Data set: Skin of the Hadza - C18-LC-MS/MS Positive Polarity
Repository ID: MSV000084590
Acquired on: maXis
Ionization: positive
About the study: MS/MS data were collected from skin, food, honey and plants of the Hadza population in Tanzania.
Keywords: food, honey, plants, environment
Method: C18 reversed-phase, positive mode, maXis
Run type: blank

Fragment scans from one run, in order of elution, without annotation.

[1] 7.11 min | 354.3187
354.318/999
313.290/541
331.304/376
131.088/344
349.331/344
112.120/325
314.294/280
99.066/275
303.192/266
294.132/261
276.113/257
352.198/257
77.003/247
149.059/238
254.004/220
352.303/220
145.100/215
332.307/215
171.021/211
172.105/206
222.222/206
324.104/206
338.334/192
149.103/188
75.025/183
155.048/183
294.285/183
295.279/183
147.082/174
302.251/174
169.139/170
232.180/170
314.237/170
315.017/170
320.297/170
331.194/165

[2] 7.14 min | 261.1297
261.127/999
184.103/309
232.117/235
248.144/217
186.103/203
230.152/199
259.096/192
214.997/181
201.097/160
249.751/160
219.186/132
148.972/121
157.097/107
235.122/57

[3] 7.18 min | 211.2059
97.093/999
130.080/896
170.092/896
192.038/879
192.151/775
189.104/655
175.096/620
211.203/551
175.125/534
132.902/413
209.129/155
92.966/86

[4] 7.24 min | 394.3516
195.132/999
196.132/999
377.332/925
123.943/911
378.395/867
394.347/735
136.075/720
132.999/691
314.785/646
133.082/632
333.010/588
379.332/573
139.048/558
270.978/543
304.250/543
341.212/514
314.048/500
392.356/500
177.118/455
349.325/455
178.010/411
359.155/411
357.995/382
195.153/353
350.355/353
333.275/323
135.158/206
250.896/118
315.738/73

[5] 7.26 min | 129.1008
129.100/999
129.054/659
128.069/313
129.136/54

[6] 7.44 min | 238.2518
85.100/999
87.045/623
127.043/512
172.980/478
195.131/410
111.043/401
124.036/350
221.172/307
148.165/256

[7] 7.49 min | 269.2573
186.112/999
269.258/999
87.039/782
213.144/662
241.120/650
121.069/590
194.082/590
123.119/518
148.087/457
187.116/385
229.206/217
153.202/180
204.781/60

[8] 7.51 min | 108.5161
96.511/999
107.016/845

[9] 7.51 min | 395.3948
393.391/999
378.174/985
224.076/852
393.202/823
353.285/779
156.052/764
381.246/735
371.220/720
133.085/705
250.055/705
171.930/676
286.254/676
245.078/661
390.270/661
379.315/646
360.190/617
341.876/588
195.128/558
352.366/558
378.379/544
251.235/529
378.326/514
351.344/500
350.347/485
363.162/485
393.355/470
349.323/441
298.828/426
177.091/411
314.110/382
390.859/250
172.097/162

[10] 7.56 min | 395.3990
395.399/999
393.294/379
167.120/329
351.335/316
269.258/303
172.110/291
158.962/278
350.343/272
348.291/259
109.097/253
221.231/247
312.833/240
227.200/234
207.012/228
308.334/228
355.279/228
393.225/215
393.388/196
336.844/183
294.282/145
362.303/139
249.198/133
349.194/120
358.818/120
335.004/107
348.340/76
280.218/32

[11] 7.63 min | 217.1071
217.107/999
176.122/330
80.945/246
158.079/176
189.124/119
157.073/35
87.039/31
115.024/22
165.864/22

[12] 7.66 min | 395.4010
395.401/999
353.310/346
316.899/312
348.223/312
197.067/279
166.098/262
393.395/262
248.165/257
350.353/257
216.924/251
125.131/234
335.217/229
345.188/229
230.896/223
245.148/223
283.923/223
312.898/223
352.331/223
116.080/212
311.303/212
378.327/212
165.072/201
169.156/201
253.223/201
306.314/201
323.126/201
310.196/195
353.276/195
223.233/190
281.093/190
350.892/190
253.062/184
351.347/184
393.373/179
292.248/162
333.312/151

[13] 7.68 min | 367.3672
111.113/999
294.290/633
158.955/611
322.304/611
141.164/577
246.133/577
322.354/566
246.857/555
367.363/555
365.281/533
350.351/500
182.901/488
189.165/488
198.221/455
267.010/455
345.213/444
196.174/433
249.874/433
365.129/422
265.042/411
328.221/411
172.100/400
365.345/400
162.905/389
336.313/300
254.091/133
358.131/122
281.703/55

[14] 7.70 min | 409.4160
409.415/999
127.158/801
377.331/739
283.202/718
137.135/656
220.180/624
122.062/603
167.144/603
136.075/541
197.161/541
350.340/541
393.337/541
139.046/531
203.104/520
378.187/520
299.122/510
407.387/510
377.263/489
394.351/489
254.090/479
339.349/479
182.183/468
242.849/468
165.109/458
334.274/458
389.326/458
348.330/448
358.304/448
175.115/427
147.991/406
373.216/406
404.995/406
298.881/385
302.280/385
226.215/375
322.329/375

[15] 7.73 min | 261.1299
261.134/999
259.113/188
113.058/181
145.074/152
246.185/142
132.067/138
203.132/124
231.878/78
145.129/35
231.034/18

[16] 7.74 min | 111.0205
97.007/999
107.012/946
98.006/828
100.008/828
101.127/775
101.948/670
98.961/605

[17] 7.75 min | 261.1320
261.134/999
220.871/309
216.979/290
184.100/284
202.091/284
204.137/284
255.910/232
218.884/174
217.100/103
243.067/71
195.935/32

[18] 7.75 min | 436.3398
436.344/999
407.339/855
350.274/549
129.055/504
351.179/504
360.334/504
322.308/495
323.308/495
259.171/477
363.343/477
406.338/477
80.950/468
268.103/468
419.308/468
265.064/432
133.083/423
184.885/414
181.048/405
154.060/396
380.236/396
336.332/378
207.119/360
434.093/342
377.388/333
390.202/333
434.420/333
391.365/324
351.354/315
412.287/315
365.225/297
401.320/261
189.058/234
318.075/225
284.808/216
293.207/207
404.364/207

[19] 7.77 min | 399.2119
399.216/999
215.007/526
156.133/374
334.278/374
117.037/362
210.091/362
291.300/321
171.121/310
317.199/310
375.192/310
351.186/304
342.713/298
370.150/292
172.098/286
378.184/286
170.033/275
342.051/263
176.003/257
137.084/251
135.112/245
397.386/245
254.100/240
136.073/228
243.082/228
332.260/228
372.249/228
162.968/222
244.918/222
354.865/222
171.059/216
360.305/216
358.312/210
267.963/205
109.102/199
190.999/193
355.382/193

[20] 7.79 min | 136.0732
136.074/999
133.848/29

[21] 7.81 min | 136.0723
136.073/999
91.054/189
117.958/159
120.065/118

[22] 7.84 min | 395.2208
350.336/999
331.183/959
191.023/722
384.722/722
390.216/722
367.195/702
372.204/673
313.163/633
116.983/623
158.026/623
97.099/613
125.135/603
374.206/603
128.117/564
199.022/544
385.233/544
158.975/534
354.239/534
333.320/524
393.376/524
173.006/514
191.180/514
141.131/504
186.025/504
189.003/504
335.267/504
367.267/504
379.355/504
351.182/495
376.233/495
156.983/485
225.116/485
240.050/475
378.349/475
283.098/465
329.240/465

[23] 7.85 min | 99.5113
99.509/999
98.010/384

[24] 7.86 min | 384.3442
338.343/999
339.345/514
91.894/226
84.089/210
212.220/203
129.123/197
157.150/187
268.275/187
121.102/183
156.142/180
251.236/180
333.220/180
208.219/177
138.900/174
100.079/170
272.160/160
219.178/157
149.130/151
191.180/151
201.131/147
126.131/144
339.382/144
175.126/141
321.310/141
332.241/138
349.351/138
109.099/134
251.205/134
382.145/134
166.099/131
322.225/131
339.188/131
320.340/128
322.268/128
296.333/124
303.345/124

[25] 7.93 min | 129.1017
129.099/999
110.059/247
119.017/230
87.056/196
89.069/188
120.929/155

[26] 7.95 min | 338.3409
338.339/999
321.312/449
254.832/282
143.115/277
97.105/273
184.896/268
190.148/264
294.259/254
295.198/254
98.104/240
168.151/240
303.303/240
139.114/236
316.311/231
294.314/227
310.300/222
95.081/217
336.287/194
112.110/185
157.123/185
336.327/185
242.856/180
139.147/166
213.194/166
237.252/166
265.984/157
125.130/143
189.115/143
295.308/139
267.107/134
283.269/120
111.119/102
135.054/92
162.917/46
202.982/32
84.044/23

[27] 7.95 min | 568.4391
568.443/999
224.076/548
240.090/532
125.097/500
368.090/467
523.418/467
506.109/435
525.438/427
141.112/379
183.124/379
200.855/370
323.111/362
163.110/354
551.535/346
391.234/330
186.913/322
526.418/322
565.300/274
311.092/258
566.402/242
378.771/234
406.321/234
455.207/234
525.105/234
165.132/226
485.003/226
442.704/201
443.755/193
484.701/193
302.816/185
566.132/169
315.152/153
446.145/145
444.710/137
319.142/121
351.323/40

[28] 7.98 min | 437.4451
437.447/999
172.035/335
396.229/324
407.330/313
142.061/308
418.315/297
366.220/281
419.356/281
253.219/275
338.281/270
406.323/270
208.147/265
332.278/265
184.889/259
310.346/254
337.229/248
186.025/243
360.335/232
317.964/227
325.316/227
348.322/227
338.182/216
273.047/211
191.018/200
393.377/200
380.139/194
275.853/189
186.896/178
394.426/178
338.087/167
349.188/167
374.369/167
393.231/167
374.173/162
421.378/162
379.359/157

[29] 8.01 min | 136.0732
136.074/999
95.057/114
117.961/91

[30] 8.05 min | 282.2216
282.220/999
80.945/169
153.134/166
186.117/160
168.156/134
265.887/131
167.047/101
237.201/98
113.130/96
192.141/96
177.158/91
178.075/82
253.242/80
134.093/77
258.892/75
208.107/73
265.249/68
211.136/59
242.110/59
151.147/23
184.839/12
